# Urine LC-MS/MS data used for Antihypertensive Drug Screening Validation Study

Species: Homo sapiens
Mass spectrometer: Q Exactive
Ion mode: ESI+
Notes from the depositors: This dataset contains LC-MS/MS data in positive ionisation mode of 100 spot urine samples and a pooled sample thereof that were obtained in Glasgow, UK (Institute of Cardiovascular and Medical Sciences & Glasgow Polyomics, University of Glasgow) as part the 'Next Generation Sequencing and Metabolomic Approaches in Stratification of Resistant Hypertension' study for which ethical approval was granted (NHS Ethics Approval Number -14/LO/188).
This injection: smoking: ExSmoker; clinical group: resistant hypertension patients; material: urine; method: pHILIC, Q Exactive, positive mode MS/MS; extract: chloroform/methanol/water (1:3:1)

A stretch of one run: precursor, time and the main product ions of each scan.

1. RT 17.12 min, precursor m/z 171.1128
High [above 50% of base peak]:
125.108, 171.113
Mid [10-50%]:
55.055, 57.058, 72.045, 89.071, 108.080, 111.092

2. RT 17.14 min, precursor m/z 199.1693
High [above 50% of base peak]:
69.070, 111.116
Mid [10-50%]:
55.055
Low [below 10%]:
53.003

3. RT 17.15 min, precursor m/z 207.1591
High [above 50% of base peak]:
89.060
Mid [10-50%]:
55.055, 57.070, 133.086
Low [below 10%]:
83.085, 101.095, 101.104, 151.096

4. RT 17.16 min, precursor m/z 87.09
High [above 50% of base peak]:
70.065
Mid [10-50%]:
53.039, 87.092

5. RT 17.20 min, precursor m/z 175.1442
High [above 50% of base peak]:
70.065, 84.081
Mid [10-50%]:
72.081, 116.071, 130.087, 175.145
Low [below 10%]:
60.081, 67.054, 158.117

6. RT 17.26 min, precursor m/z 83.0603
High [above 50% of base peak]:
74.096, 83.060
Mid [10-50%]:
54.379, 72.081

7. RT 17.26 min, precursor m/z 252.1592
High [above 50% of base peak]:
84.081
Mid [10-50%]:
98.984, 130.087, 252.161
Low [below 10%]:
56.050

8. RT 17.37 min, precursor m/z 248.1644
High [above 50% of base peak]:
186.091, 248.165
Mid [10-50%]:
214.123, 233.139
Low [below 10%]:
168.081, 215.131

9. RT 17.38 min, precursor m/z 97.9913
High [above 50% of base peak]:
56.965
Mid [10-50%]:
70.065
Low [below 10%]:
53.778, 54.380, 59.499, 61.409, 66.403, 76.392, 95.466

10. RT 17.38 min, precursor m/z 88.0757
High [above 50% of base peak]:
70.065, 88.076

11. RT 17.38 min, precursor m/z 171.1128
High [above 50% of base peak]:
125.108, 171.113
Mid [10-50%]:
55.054, 72.045, 84.081, 89.071, 108.080, 111.092
Low [below 10%]:
57.057

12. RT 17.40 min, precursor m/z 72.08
High [above 50% of base peak]:
72.081
Mid [10-50%]:
55.055, 57.058
Low [below 10%]:
56.050, 69.989

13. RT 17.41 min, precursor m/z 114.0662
High [above 50% of base peak]:
114.066
Mid [10-50%]:
86.071
Low [below 10%]:
72.044, 86.060, 104.081

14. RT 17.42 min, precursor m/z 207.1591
High [above 50% of base peak]:
89.060
Mid [10-50%]:
55.054, 57.070, 101.096, 133.086, 151.096
Low [below 10%]:
53.039, 62.934, 83.085, 141.086, 143.031, 165.113, 183.202

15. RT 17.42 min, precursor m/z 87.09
High [above 50% of base peak]:
70.065
Mid [10-50%]:
53.039, 87.092
Low [below 10%]:
58.065

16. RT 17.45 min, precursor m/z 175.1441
High [above 50% of base peak]:
70.065, 72.081, 84.081
Mid [10-50%]:
116.071, 130.087, 140.107, 158.117, 175.145
Low [below 10%]:
56.050, 56.965, 60.081, 78.887, 87.044

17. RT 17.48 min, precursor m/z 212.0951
High [above 50% of base peak]:
212.096
Mid [10-50%]:
58.065, 72.081, 123.011
Low [below 10%]:
53.002, 59.049, 70.065, 88.075, 90.091, 141.021, 168.069

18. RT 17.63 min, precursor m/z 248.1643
High [above 50% of base peak]:
186.091, 248.165
Mid [10-50%]:
214.123, 233.139
Low [below 10%]:
168.081, 215.131

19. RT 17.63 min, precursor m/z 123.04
High [above 50% of base peak]:
108.076
Mid [10-50%]:
80.049, 100.024, 118.035

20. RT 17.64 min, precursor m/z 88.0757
High [above 50% of base peak]:
70.065, 88.076
Low [below 10%]:
53.039, 71.049

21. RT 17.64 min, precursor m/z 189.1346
High [above 50% of base peak]:
70.065, 84.081
Mid [10-50%]:
60.081, 74.071, 107.060, 116.071, 130.085, 148.087, 189.135
Low [below 10%]:
57.045, 62.982, 66.033, 172.109

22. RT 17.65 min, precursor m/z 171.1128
High [above 50% of base peak]:
125.108, 171.113
Mid [10-50%]:
57.057, 72.044, 84.081, 89.071, 111.092
Low [below 10%]:
55.055, 83.086, 108.080

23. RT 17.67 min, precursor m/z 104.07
High [above 50% of base peak]:
60.081
Mid [10-50%]:
58.066

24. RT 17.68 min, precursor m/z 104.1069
High [above 50% of base peak]:
104.107
Mid [10-50%]:
58.066, 60.081
Low [below 10%]:
74.096

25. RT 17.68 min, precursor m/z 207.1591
High [above 50% of base peak]:
89.060
Mid [10-50%]:
57.070, 133.086, 151.098
Low [below 10%]:
55.054, 72.051, 75.923, 91.918, 96.987, 101.096, 145.122

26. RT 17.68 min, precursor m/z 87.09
High [above 50% of base peak]:
70.065
Mid [10-50%]:
53.039, 87.092

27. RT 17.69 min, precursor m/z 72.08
High [above 50% of base peak]:
72.081
Mid [10-50%]:
55.055, 57.058
Low [below 10%]:
56.050

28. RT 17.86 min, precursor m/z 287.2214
High [above 50% of base peak]:
69.070, 111.116
Mid [10-50%]:
55.055
Low [below 10%]:
53.002, 199.169

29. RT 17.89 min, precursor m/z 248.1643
High [above 50% of base peak]:
186.091, 248.165
Mid [10-50%]:
214.123, 233.139
Low [below 10%]:
168.080, 215.131

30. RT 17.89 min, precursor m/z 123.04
High [above 50% of base peak]:
108.076
Mid [10-50%]:
100.024, 107.073
Low [below 10%]:
80.050, 118.035

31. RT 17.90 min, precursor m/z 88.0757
High [above 50% of base peak]:
70.065, 88.075
Low [below 10%]:
53.039, 71.049

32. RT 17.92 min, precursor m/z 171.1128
High [above 50% of base peak]:
125.108, 171.113
Mid [10-50%]:
72.044, 84.081, 89.071, 108.080, 111.092
Low [below 10%]:
55.055, 57.058

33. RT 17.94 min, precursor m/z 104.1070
High [above 50% of base peak]:
104.107
Mid [10-50%]:
58.066, 60.081
Low [below 10%]:
59.073

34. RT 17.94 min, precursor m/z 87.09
High [above 50% of base peak]:
70.065
Mid [10-50%]:
53.039, 87.092
Low [below 10%]:
58.065

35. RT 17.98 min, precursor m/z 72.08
High [above 50% of base peak]:
72.081
Mid [10-50%]:
55.055, 57.058
Low [below 10%]:
59.534

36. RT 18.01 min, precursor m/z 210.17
High [above 50% of base peak]:
59.049
Mid [10-50%]:
117.091, 128.953
Low [below 10%]:
69.980

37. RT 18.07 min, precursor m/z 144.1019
High [above 50% of base peak]:
144.101
Mid [10-50%]:
79.055, 81.070, 109.064, 126.092
Low [below 10%]:
55.018, 56.050, 67.054, 108.080, 127.075

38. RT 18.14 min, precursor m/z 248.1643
High [above 50% of base peak]:
186.091, 248.165
Mid [10-50%]:
214.123, 233.139
Low [below 10%]:
168.080, 215.131

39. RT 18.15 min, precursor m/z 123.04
High [above 50% of base peak]:
108.076
Mid [10-50%]:
70.918, 80.050, 100.024, 118.035

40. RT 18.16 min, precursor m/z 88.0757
High [above 50% of base peak]:
70.065, 88.076
Low [below 10%]:
71.049

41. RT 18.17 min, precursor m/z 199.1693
High [above 50% of base peak]:
69.070, 111.117
Mid [10-50%]:
55.055
Low [below 10%]:
53.003

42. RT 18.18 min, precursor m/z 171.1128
High [above 50% of base peak]:
125.108, 171.113
Mid [10-50%]:
72.045, 89.071, 111.092
Low [below 10%]:
55.055, 57.058, 84.081, 108.080

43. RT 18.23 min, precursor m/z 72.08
High [above 50% of base peak]:
72.081
Mid [10-50%]:
55.055, 57.058
Low [below 10%]:
56.050

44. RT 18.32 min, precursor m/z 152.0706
High [above 50% of base peak]:
110.060, 152.071
Mid [10-50%]:
65.039, 69.070
Low [below 10%]:
55.995, 57.911, 59.049, 60.958, 111.044

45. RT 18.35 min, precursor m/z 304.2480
High [above 50% of base peak]:
69.070, 111.116
Mid [10-50%]:
55.054, 199.168
Low [below 10%]:
53.003

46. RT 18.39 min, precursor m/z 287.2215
High [above 50% of base peak]:
69.070, 111.116
Mid [10-50%]:
55.054
Low [below 10%]:
53.003

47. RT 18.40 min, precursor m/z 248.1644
High [above 50% of base peak]:
186.091, 248.165
Mid [10-50%]:
214.123, 233.139
Low [below 10%]:
168.080, 215.131, 232.133

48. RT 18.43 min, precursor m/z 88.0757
High [above 50% of base peak]:
70.065, 88.076

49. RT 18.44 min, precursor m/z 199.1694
High [above 50% of base peak]:
69.070, 111.116
Mid [10-50%]:
55.054
Low [below 10%]:
53.002

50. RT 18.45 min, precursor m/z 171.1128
High [above 50% of base peak]:
125.108, 171.113
Mid [10-50%]:
72.045, 111.092
Low [below 10%]:
55.055, 57.058, 84.081, 89.071, 108.080

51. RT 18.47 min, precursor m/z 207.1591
High [above 50% of base peak]:
89.060
Mid [10-50%]:
55.055, 57.070, 101.096, 151.096
Low [below 10%]:
124.088, 133.086, 143.029, 168.149, 189.046
